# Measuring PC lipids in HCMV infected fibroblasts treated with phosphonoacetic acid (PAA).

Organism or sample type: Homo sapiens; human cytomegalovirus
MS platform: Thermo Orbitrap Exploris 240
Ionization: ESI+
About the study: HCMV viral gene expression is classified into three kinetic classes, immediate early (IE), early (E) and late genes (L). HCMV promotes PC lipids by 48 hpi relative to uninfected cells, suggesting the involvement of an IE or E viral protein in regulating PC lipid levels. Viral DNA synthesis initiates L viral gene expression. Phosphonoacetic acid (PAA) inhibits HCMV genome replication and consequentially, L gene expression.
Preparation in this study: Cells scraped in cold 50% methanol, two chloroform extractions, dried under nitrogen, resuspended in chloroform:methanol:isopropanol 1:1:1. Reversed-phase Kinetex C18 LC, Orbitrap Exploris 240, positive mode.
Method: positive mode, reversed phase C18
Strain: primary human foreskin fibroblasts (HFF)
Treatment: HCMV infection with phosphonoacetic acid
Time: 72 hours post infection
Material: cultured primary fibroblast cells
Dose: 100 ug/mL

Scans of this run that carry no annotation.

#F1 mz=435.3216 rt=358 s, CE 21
strong (>30%): 435.325 261.306
medium (5-30%): 208.758 223.871 186.844

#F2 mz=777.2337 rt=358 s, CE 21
strong (>30%): 184.073
medium (5-30%): 777.230 356.070 355.070 371.102 372.103 742.195 359.029 299.062
weak (<5%): 430.089 281.052 223.063 446.118 759.568

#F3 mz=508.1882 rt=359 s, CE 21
strong (>30%): 237.079 238.080
medium (5-30%): 460.136 282.280 115.096 312.098 168.943 246.778 86.881 77.091 318.693 72.092

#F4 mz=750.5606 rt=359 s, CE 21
strong (>30%): 750.562 184.073 413.266 88.112
weak (<5%): 202.066

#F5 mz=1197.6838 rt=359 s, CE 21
strong (>30%): 1197.683
medium (5-30%): 336.066 884.606 1179.673
weak (<5%): 885.612 132.987 704.542

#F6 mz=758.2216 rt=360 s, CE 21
strong (>30%): 758.222 413.266 184.073
medium (5-30%): 299.062 414.269 429.089 281.052 359.029 415.036 355.071 503.107 149.045 341.019 221.085

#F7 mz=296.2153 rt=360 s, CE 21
strong (>30%): 296.215 207.186
medium (5-30%): 125.107

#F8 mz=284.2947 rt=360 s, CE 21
strong (>30%): 284.294

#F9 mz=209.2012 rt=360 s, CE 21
strong (>30%): 209.201
medium (5-30%): 149.023
weak (<5%): 167.034

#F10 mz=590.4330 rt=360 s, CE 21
strong (>30%): 102.128
medium (5-30%): 103.131
weak (<5%): 77.789 88.569 323.501 79.712 115.329 79.260

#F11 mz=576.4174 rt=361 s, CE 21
strong (>30%): 88.112
medium (5-30%): 89.115 216.033
weak (<5%): 173.842 529.324

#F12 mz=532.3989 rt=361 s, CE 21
strong (>30%): 142.123
medium (5-30%): 518.447 532.399 413.267 292.116 395.887 221.142 251.154 57.936 67.941 72.940 220.975 66.913 325.112

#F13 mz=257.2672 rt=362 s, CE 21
strong (>30%): 257.267
weak (<5%): 195.013 196.005 204.885 126.042

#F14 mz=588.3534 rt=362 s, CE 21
strong (>30%): 203.085 579.350 264.269
medium (5-30%): 63.946 314.383 565.430 350.105

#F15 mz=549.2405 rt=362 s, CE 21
strong (>30%): 549.240 413.268 60.081 493.176
medium (5-30%): 118.056 372.915 542.951 104.995

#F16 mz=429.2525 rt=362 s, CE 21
strong (>30%): 359.028 378.384 68.903 249.898 354.074 117.152

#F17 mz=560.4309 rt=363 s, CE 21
strong (>30%): 170.154 158.964
medium (5-30%): 64.006 140.080

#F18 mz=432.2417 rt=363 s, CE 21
strong (>30%): 432.245
medium (5-30%): 133.086 377.187 88.106 367.164 313.774 143.021 253.016

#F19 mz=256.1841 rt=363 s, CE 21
strong (>30%): 256.184
medium (5-30%): 194.009
weak (<5%): 88.076

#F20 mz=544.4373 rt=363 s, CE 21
strong (>30%): 202.066 158.963 414.269 140.882 154.159 78.096 237.859 211.123

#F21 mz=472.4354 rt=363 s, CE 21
strong (>30%): 102.128
medium (5-30%): 414.270 80.948 279.283

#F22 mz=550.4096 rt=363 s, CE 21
strong (>30%): 494.178 221.961 65.908 280.331 70.919 65.016 60.081 363.141

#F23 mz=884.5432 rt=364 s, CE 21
strong (>30%): 385.273
medium (5-30%): 360.896 414.270 184.072 407.466 262.171 172.792 182.804 760.328

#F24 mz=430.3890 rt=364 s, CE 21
strong (>30%): 158.964 60.081 430.391
medium (5-30%): 73.047 98.984 138.949 210.951

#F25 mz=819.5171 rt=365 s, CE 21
strong (>30%): 819.510 429.241 184.073 385.275 337.274
medium (5-30%): 172.126 312.127 102.128 315.843 129.069 91.892

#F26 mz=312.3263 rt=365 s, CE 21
strong (>30%): 312.326
weak (<5%): 146.843 203.202

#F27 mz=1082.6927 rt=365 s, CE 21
strong (>30%): 1082.693 563.227 731.415
medium (5-30%): 675.352 619.290 787.479 729.289
weak (<5%): 785.352 219.174 841.414 415.174 843.538 823.406 527.299

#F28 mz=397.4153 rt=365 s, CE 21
strong (>30%): 127.112 81.070 155.143 284.236 257.834 61.060 295.050 54.992 322.327 323.816

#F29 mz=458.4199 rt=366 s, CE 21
strong (>30%): 88.112 170.338 61.976 50.835 61.177 50.152 60.223 310.471 115.007 219.443 86.498 78.231

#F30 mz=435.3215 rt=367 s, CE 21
strong (>30%): 435.325
medium (5-30%): 57.014 256.229 247.927
